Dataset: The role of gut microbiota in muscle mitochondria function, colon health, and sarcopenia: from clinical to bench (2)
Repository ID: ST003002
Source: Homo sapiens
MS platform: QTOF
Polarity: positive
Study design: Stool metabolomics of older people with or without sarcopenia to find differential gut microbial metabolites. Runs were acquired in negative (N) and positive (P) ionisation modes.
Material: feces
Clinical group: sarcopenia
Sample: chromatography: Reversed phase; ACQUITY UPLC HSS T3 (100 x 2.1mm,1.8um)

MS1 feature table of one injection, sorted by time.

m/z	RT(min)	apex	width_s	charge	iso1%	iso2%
273.136	3.32	3.8e2	3	-	-	-
98.962	3.32	3.1e2	4	-	-	-
333.148	3.33	2.9e2	2	-	-	-
282.134	3.36	6.8e2	2	-	-	-
359.228	3.36	3.8e2	2	-	-	-
347.123	3.37	5.3e2	2	-	-	-
332.215	3.37	5.0e2	3	-	-	-
497.235	3.39	7.3e2	2	-	-	-
329.070	3.39	5.7e2	2	-	-	-
305.160	3.40	5.8e2	4	-	-	-
183.101	3.40	5.0e2	3	-	-	-
472.280	3.40	9.6e2	4	-	-	-
316.223	3.40	5.6e2	3	-	-	-
115.075	3.41	4.9e2	3	-	-	-
335.171	3.41	4.9e2	2	-	-	-
312.158	3.41	4.7e2	3	-	-	-
213.042	3.41	4.4e2	2	-	-	-
374.228	3.41	3.7e2	5	-	-	-
314.174	3.41	3.6e2	3	-	-	-
302.207	3.42	3.8e2	2	-	-	-
302.113	3.43	1.3e3	4	-	-	-
144.081	3.44	2.6e2	9	-	-	-
493.280	3.44	6.2e2	3	-	-	-
577.231	3.45	1.0e3	3	-	-	-
291.083	3.45	8.7e2	3	-	-	-
232.154	3.45	4.8e2	2	-	-	-
209.080	3.46	1.2e3	3	-	-	-
167.070	3.46	1.1e3	3	-	-	-
124.076	3.46	7.2e2	3	-	-	-
327.071	3.46	6.2e2	4	-	-	-
342.093	3.46	6.2e2	2	-	-	-
381.056	3.46	5.5e2	2	-	-	-
269.101	3.46	5.1e2	2	-	-	-
439.254	3.46	4.1e2	18	-	-	-
461.236	3.46	4.0e2	19	-	-	-
107.049	3.46	2.9e2	3	-	-	-
181.085	3.46	2.5e2	3	-	-	-
265.105	3.47	8.0e2	20	-	-	-
193.049	3.47	7.4e2	3	-	-	-
344.206	3.47	3.5e2	3	-	-	-
383.109	3.48	4.6e2	5	-	-	-
139.075	3.48	2.5e2	5	-	-	-
362.196	3.49	1.1e3	2	-	-	-
184.097	3.49	1.1e3	4	-	-	-
385.126	3.49	4.3e2	2	-	-	-
262.981	3.49	4.0e2	8	-	-	-
132.102	3.50	4.4e2	3	-	-	-
261.159	3.50	3.6e2	2	-	-	-
243.121	3.50	3.1e2	9	-	-	-
171.101	3.50	3.0e2	5	-	-	-
541.261	3.51	6.0e2	2	-	-	-
318.182	3.51	6.0e2	3	-	-	-
338.967	3.51	3.3e2	5	-	-	-
193.084	3.51	2.8e2	8	-	-	-
472.279	3.52	1.1e3	4	-	-	-
170.118	3.52	6.0e2	3	-	-	-
69.995	3.52	3.7e2	13	-	-	-
211.095	3.52	3.3e2	8	-	-	-
111.080	3.52	3.3e2	9	-	-	-
245.186	3.53	1.1e3	4	-	-	-
146.060	3.53	5.1e2	2	-	-	-
125.025	3.53	3.5e2	12	-	-	-
85.029	3.53	2.9e2	3	-	-	-
225.111	3.54	1.2e3	30	-	-	-
241.105	3.54	7.8e2	13	-	-	-
117.071	3.54	6.8e2	2	-	-	-
195.102	3.54	6.5e2	12	-	-	-
165.091	3.54	8.9e2	23	-	-	-
207.100	3.54	8.2e2	42	-	-	-
153.091	3.54	5.0e2	43	-	-	-
131.085	3.54	4.8e2	3	-	-	-
149.096	3.54	4.4e2	20	-	-	-
77.039	3.54	2.8e2	3	-	-	-
191.107	3.55	6.7e2	8	-	-	-
107.049	3.55	5.1e2	15	-	-	-
313.157	3.55	3.2e2	3	-	-	-
345.142	3.56	1.1e3	3	-	-	-
111.044	3.56	4.2e2	40	-	-	-
169.085	3.56	3.7e2	17	-	-	-
274.162	3.56	3.1e2	3	-	-	-
239.088	3.56	3.1e2	3	-	-	-
79.021	3.57	1.0e3	35	-	-	-
333.167	3.57	6.8e2	3	-	-	-
79.055	3.57	6.5e2	17	-	-	-
253.105	3.57	5.3e2	20	-	-	-
124.076	3.57	3.8e2	3	-	-	-
481.160	3.57	3.5e2	2	-	-	-
502.290	3.57	3.2e2	2	-	-	-
310.143	3.58	1.0e3	4	-	-	-
344.254	3.58	7.4e2	7	-	-	-
228.127	3.58	4.0e2	16	-	-	-
309.131	3.58	3.8e2	24	-	-	-
109.101	3.59	4.0e2	2	-	-	-
83.050	3.59	3.5e2	9	-	-	-
157.974	3.59	3.2e2	7	-	-	-
283.115	3.59	5.5e2	34	-	-	-
214.108	3.59	4.9e2	2	-	-	-
213.113	3.59	4.0e2	21	-	-	-
95.049	3.60	7.4e2	37	-	-	-
401.120	3.60	6.2e2	3	-	-	-
399.105	3.60	4.4e2	3	-	-	-
77.039	3.60	3.9e2	15	-	-	-
285.130	3.60	3.8e2	17	-	-	-
286.144	3.60	3.2e2	2	-	-	-
101.060	3.60	2.4e2	3	-	-	-
683.214	3.61	5.0e2	2	-	-	-
475.325	3.61	4.6e2	3	-	-	-
365.135	3.61	3.5e2	2	-	-	-
207.065	3.62	9.6e2	4	-	-	-
453.342	3.62	6.6e2	3	-	-	-
483.182	3.62	6.0e2	2	-	-	-
402.211	3.62	5.1e2	2	-	-	-
313.198	3.62	3.9e2	4	-	-	-
236.149	3.63	3.7e2	8	-	-	-
323.109	3.64	5.9e2	2	-	-	-
229.048	3.64	3.7e2	2	-	-	-
163.112	3.64	3.7e2	12	-	-	-
181.085	3.64	2.6e2	5	-	-	-
99.044	3.65	9.7e2	51	-	-	-
226.108	3.65	7.1e2	3	-	-	-
123.044	3.65	6.9e2	5	-	-	-
149.060	3.65	5.8e2	3	-	-	-
274.165	3.65	3.4e2	3	-	-	-
105.070	3.65	3.1e2	4	-	-	-
97.065	3.66	5.2e2	20	-	-	-
309.180	3.66	4.9e2	2	-	-	-
371.087	3.66	4.8e2	2	-	-	-
337.163	3.66	3.2e2	6	-	-	-
281.136	3.67	1.2e3	37	-	-	-
267.120	3.67	9.2e2	37	-	-	-
164.070	3.67	8.2e2	3	-	-	-
211.034	3.67	6.9e2	3	-	-	-
265.038	3.67	6.6e2	2	-	-	-
81.033	3.67	4.8e2	50	-	-	-
155.070	3.67	4.4e2	9	-	-	-
257.138	3.67	4.3e2	13	-	-	-
361.111	3.67	4.1e2	2	-	-	-
121.101	3.67	3.6e2	18	-	-	-
297.110	3.67	3.4e2	4	-	-	-
85.029	3.67	3.2e2	9	-	-	-
214.108	3.68	9.2e2	2	-	-	-
369.073	3.68	8.6e2	5	-	-	-
350.159	3.68	8.0e2	4	-	-	-
205.122	3.68	6.4e2	43	-	-	-
283.153	3.68	6.3e2	42	-	-	-
354.131	3.68	5.8e2	3	-	-	-
321.094	3.68	4.9e2	2	-	-	-
205.086	3.68	3.6e2	2	-	-	-
165.054	3.68	2.9e2	4	-	-	-
318.182	3.69	5.8e2	4	-	-	-
352.115	3.69	5.6e2	3	-	-	-
137.097	3.69	4.2e2	37	-	-	-
313.125	3.69	3.7e2	4	-	-	-
133.102	3.69	3.6e2	29	-	-	-
211.133	3.69	1.0e3	23	-	-	-
330.134	3.69	7.2e2	4	-	-	-
312.123	3.69	6.9e2	4	-	-	-
193.122	3.69	5.1e2	13	-	-	-
268.132	3.70	6.4e2	3	-	-	-
169.122	3.70	4.3e2	27	-	-	-
151.075	3.71	4.5e2	40	-	-	-
125.060	3.71	2.9e2	3	-	-	-
165.129	3.72	3.4e2	11	-	-	-
301.155	3.73	4.5e2	2	-	-	-
337.173	3.74	8.0e2	4	-	-	-
207.138	3.74	2.5e2	4	-	-	-
315.084	3.74	6.1e2	2	-	-	-
334.248	3.74	3.4e2	2	-	-	-
105.054	3.75	4.7e2	2	-	-	-
274.163	3.75	3.0e2	8	-	-	-
67.054	3.76	4.1e2	28	-	-	-
139.075	3.76	3.8e2	15	-	-	-
120.081	3.77	1.1e3	3	-	-	-
166.087	3.77	5.8e2	2	-	-	-
208.098	3.77	5.7e2	3	-	-	-
313.164	3.77	4.4e2	3	-	-	-
277.142	3.77	4.2e2	3	-	-	-
211.095	3.77	4.0e2	16	-	-	-
125.026	3.77	3.4e2	10	-	-	-
165.054	3.78	6.2e2	2	-	-	-
335.147	3.78	5.3e2	6	-	-	-
159.992	3.78	4.3e2	15	-	-	-
195.137	3.78	2.7e2	3	-	-	-
290.139	3.79	1.1e3	3	-	-	-
151.112	3.79	5.6e2	30	-	-	-
292.154	3.79	5.2e2	2	-	-	-
251.175	3.79	5.2e2	3	-	-	-
341.153	3.79	2.9e2	3	-	-	-
262.981	3.79	4.7e2	12	-	-	-
282.148	3.82	4.5e2	2	-	-	-
163.112	3.82	4.0e2	17	-	-	-
194.115	3.82	3.7e2	11	-	-	-
225.148	3.83	8.3e2	36	-	-	-
657.365	3.83	8.3e2	2	-	-	-
303.170	3.83	5.5e2	12	-	-	-
225.075	3.83	5.0e2	2	-	-	-
346.222	3.84	5.2e2	3	-	-	-
377.155	3.84	3.6e2	2	-	-	-
80.948	3.84	2.7e2	6	-	-	-
74.932	3.84	2.5e2	9	-	-	-
172.133	3.84	6.3e2	12	-	-	-
267.159	3.85	4.6e2	59	-	-	-
199.094	3.85	4.5e2	12	-	-	-
416.264	3.86	5.3e2	3	-	-	-
149.095	3.87	3.4e2	4	-	-	-
274.163	3.87	3.2e2	3	-	-	-
155.107	3.88	9.3e2	21	-	-	-
291.124	3.89	1.1e3	3	-	-	-
269.141	3.89	9.1e2	4	-	-	-
338.967	3.89	4.9e2	13	-	-	-
157.974	3.89	3.2e2	12	-	-	-
118.086	3.89	4.8e2	3	-	-	-
72.081	3.89	4.6e2	6	-	-	-
107.967	3.89	3.7e2	12	-	-	-
89.060	3.89	3.7e2	3	-	-	-
367.211	3.90	9.2e2	3	-	-	-
401.207	3.90	4.5e2	2	-	-	-
85.029	3.90	3.1e2	4	-	-	-
259.201	3.91	1.0e3	7	-	-	-
183.138	3.91	6.8e2	31	-	-	-
323.147	3.91	4.1e2	17	-	-	-
334.165	3.91	3.8e2	2	-	-	-
369.164	3.91	3.2e2	2	-	-	-
107.086	3.92	5.7e2	36	-	-	-
141.091	3.92	4.8e2	39	-	-	-
287.020	3.92	4.6e2	3	-	-	-
215.127	3.92	4.3e2	24	-	-	-
111.080	3.92	3.9e2	20	-	-	-
374.158	3.92	3.4e2	2	-	-	-
295.115	3.92	3.4e2	5	-	-	-
274.164	3.92	3.2e2	8	-	-	-
243.121	3.92	2.6e2	6	-	-	-
241.144	3.93	1.2e3	37	-	-	-
179.107	3.93	9.0e2	32	-	-	-
211.034	3.93	8.9e2	4	-	-	-
255.159	3.93	7.7e2	31	-	-	-
107.049	3.93	3.8e2	10	-	-	-
321.131	3.93	3.3e2	4	-	-	-
363.006	3.93	3.1e2	3	-	-	-
165.130	3.93	2.7e2	2	-	-	-
221.116	3.94	1.2e3	31	-	-	-
333.131	3.94	1.1e3	5	-	-	-
279.120	3.94	1.0e3	34	-	-	-
246.044	3.94	8.5e2	3	-	-	-
297.131	3.94	8.3e2	10	-	-	-
199.133	3.94	8.1e2	16	-	-	-
337.164	3.94	6.7e2	15	-	-	-
265.142	3.94	6.0e2	34	-	-	-
357.145	3.94	5.5e2	2	-	-	-
285.130	3.94	5.4e2	6	-	-	-
371.080	3.94	5.1e2	2	-	-	-
449.177	3.94	4.6e2	2	-	-	-
386.045	3.94	4.3e2	2	-	-	-
211.095	3.94	3.3e2	5	-	-	-
119.085	3.94	3.3e2	16	-	-	-
293.136	3.94	1.3e3	5	-	-	-
345.151	3.94	1.2e3	2	-	-	-
311.147	3.94	1.1e3	5	-	-	-
265.037	3.94	9.8e2	4	-	-	-
223.094	3.94	9.2e2	12	-	-	-
358.269	3.94	5.3e2	2	-	-	-
347.088	3.94	5.1e2	4	-	-	-
299.147	3.94	4.8e2	21	-	-	-
321.168	3.94	4.7e2	58	-	-	-
255.121	3.94	4.6e2	37	-	-	-
165.054	3.94	4.4e2	2	-	-	-
123.044	3.94	4.4e2	4	-	-	-
319.155	3.94	4.0e2	4	-	-	-
309.168	3.94	3.9e2	5	-	-	-
261.992	3.94	3.9e2	3	-	-	-
313.107	3.94	3.7e2	3	-	-	-
105.070	3.94	3.0e2	3	-	-	-
197.117	3.95	1.2e3	27	-	-	-
86.097	3.95	1.1e3	4	-	-	-
309.132	3.95	7.7e2	4	-	-	-
109.065	3.95	6.5e2	41	-	-	-
339.178	3.95	6.3e2	18	-	-	-
127.075	3.95	6.2e2	39	-	-	-
263.126	3.95	5.8e2	33	-	-	-
188.127	3.95	5.7e2	3	-	-	-
85.065	3.95	5.4e2	40	-	-	-
155.070	3.95	4.6e2	9	-	-	-
121.101	3.95	4.3e2	14	-	-	-
207.138	3.95	3.6e2	11	-	-	-
257.138	3.95	3.4e2	7	-	-	-
355.172	3.95	3.0e2	2	-	-	-
115.075	3.95	2.9e2	3	-	-	-
137.060	3.96	8.0e2	5	-	-	-
125.096	3.96	7.6e2	14	-	-	-
95.086	3.96	7.4e2	33	-	-	-
93.070	3.96	6.1e2	40	-	-	-
113.097	3.96	5.4e2	10	-	-	-
253.105	3.96	4.1e2	19	-	-	-
297.168	3.97	7.6e2	18	-	-	-
113.060	3.97	7.2e2	53	-	-	-
228.124	3.97	4.0e2	6	-	-	-
139.075	3.97	3.6e2	12	-	-	-
83.050	3.97	3.4e2	11	-	-	-
169.085	3.97	3.2e2	19	-	-	-
277.142	3.97	3.0e2	7	-	-	-
223.132	3.98	1.3e3	41	-	-	-
293.173	3.98	4.1e2	7	-	-	-
81.070	3.98	1.0e3	33	-	-	-
123.081	3.98	5.9e2	48	-	-	-
383.089	3.98	5.0e2	3	-	-	-
205.086	3.98	4.7e2	3	-	-	-
71.050	3.98	4.3e2	37	-	-	-
89.060	3.98	2.9e2	5	-	-	-
362.159	3.99	8.9e2	6	-	-	-
740.461	3.99	8.5e2	2	-	-	-
415.135	3.99	6.4e2	3	-	-	-
327.123	3.99	5.5e2	5	-	-	-
258.170	3.99	5.5e2	10	-	-	-
271.153	3.99	3.9e2	11	-	-	-
219.137	3.99	3.8e2	5	-	-	-
307.164	4.00	8.3e2	2	-	-	-
511.192	4.00	6.0e2	3	-	-	-
471.201	4.00	5.6e2	3	-	-	-
587.177	4.00	3.6e2	2	-	-	-
283.114	4.00	2.6e2	3	-	-	-
192.102	4.01	9.7e2	4	-	-	-
202.050	4.01	7.3e2	4	-	-	-
329.144	4.01	7.2e2	2	-	-	-
319.162	4.01	4.6e2	7	-	-	-
278.036	4.01	3.2e2	2	-	-	-
280.152	4.01	3.0e2	2	-	-	-
169.123	4.01	2.8e2	4	-	-	-
295.188	4.02	5.8e2	4	-	-	-
257.174	4.02	4.1e2	4	-	-	-
369.131	4.03	9.4e2	3	-	-	-
273.167	4.03	7.3e2	6	-	-	-
300.123	4.03	6.5e2	3	-	-	-
364.176	4.03	4.8e2	2	-	-	-
214.988	4.03	3.5e2	11	-	-	-
229.143	4.03	2.6e2	2	-	-	-
195.063	4.03	4.3e2	2	-	-	-
288.180	4.03	3.6e2	6	-	-	-
358.221	4.03	2.8e2	11	-	-	-
347.106	4.04	5.3e2	2	-	-	-
123.044	4.04	2.5e2	4	-	-	-
378.154	4.05	1.1e3	3	1	34	-
343.118	4.05	6.4e2	3	-	-	-
221.081	4.05	5.9e2	2	-	-	-
381.095	4.06	6.9e2	3	-	-	-
376.139	4.06	5.3e2	3	-	-	-
399.085	4.06	4.6e2	2	-	-	-
176.070	4.07	1.3e3	3	-	-	-
244.028	4.07	8.1e2	4	-	-	-
291.113	4.07	7.8e2	4	-	-	-
784.486	4.07	5.8e2	2	-	-	-
162.055	4.07	4.3e2	2	-	-	-
349.118	4.08	9.8e2	3	-	-	-
134.060	4.08	7.5e2	3	-	-	-
333.124	4.08	6.6e2	3	-	-	-
275.118	4.08	5.2e2	3	-	-	-
118.065	4.08	5.1e2	3	-	-	-
208.060	4.08	4.9e2	3	-	-	-
77.039	4.08	4.8e2	18	-	-	-
392.200	4.08	4.5e2	3	-	-	-
420.249	4.08	4.4e2	7	-	-	-
132.045	4.08	3.5e2	2	-	-	-
206.081	4.08	7.6e2	3	-	-	-
91.055	4.08	5.2e2	47	-	-	-
307.109	4.08	4.3e2	4	-	-	-
160.075	4.08	3.2e2	3	-	-	-
188.128	4.08	3.1e2	2	-	-	-
327.047	4.09	6.6e2	3	-	-	-
136.075	4.09	5.9e2	4	-	-	-
169.122	4.09	4.4e2	5	-	-	-
141.040	4.09	2.3e2	5	-	-	-
375.129	4.10	8.0e2	4	-	-	-
124.076	4.10	3.1e2	6	-	-	-
357.143	4.10	3.1e2	2	-	-	-
167.070	4.10	2.4e2	3	-	-	-
323.184	4.11	4.9e2	47	-	-	-
335.154	4.11	3.2e2	2	-	-	-
285.131	4.11	2.6e2	5	-	-	-
228.123	4.11	2.6e2	3	-	-	-
109.101	4.12	8.3e2	3	-	-	-
247.097	4.12	5.2e2	2	-	-	-
246.065	4.12	4.2e2	2	-	-	-
587.284	4.13	3.1e2	3	-	-	-
281.175	4.13	6.7e2	33	-	-	-
475.290	4.13	5.0e2	3	-	-	-
138.092	4.13	2.8e2	2	-	-	-
425.754	4.14	3.2e2	2	-	-	-
449.144	4.15	5.1e2	2	-	-	-
633.177	4.16	1.1e3	3	1	33	-
303.085	4.16	5.3e2	2	-	-	-
111.044	4.16	2.7e2	3	-	-	-
288.180	4.17	3.6e2	5	-	-	-
229.144	4.17	3.4e2	8	-	-	-
155.107	4.17	3.2e2	6	-	-	-
137.060	4.18	5.1e2	8	-	-	-
214.134	4.18	3.8e2	2	-	-	-
137.097	4.18	2.8e2	6	-	-	-
139.075	4.19	2.9e2	5	-	-	-
172.977	4.19	2.8e2	3	-	-	-
295.152	4.20	1.2e3	34	-	-	-
253.143	4.20	9.6e2	28	-	-	-
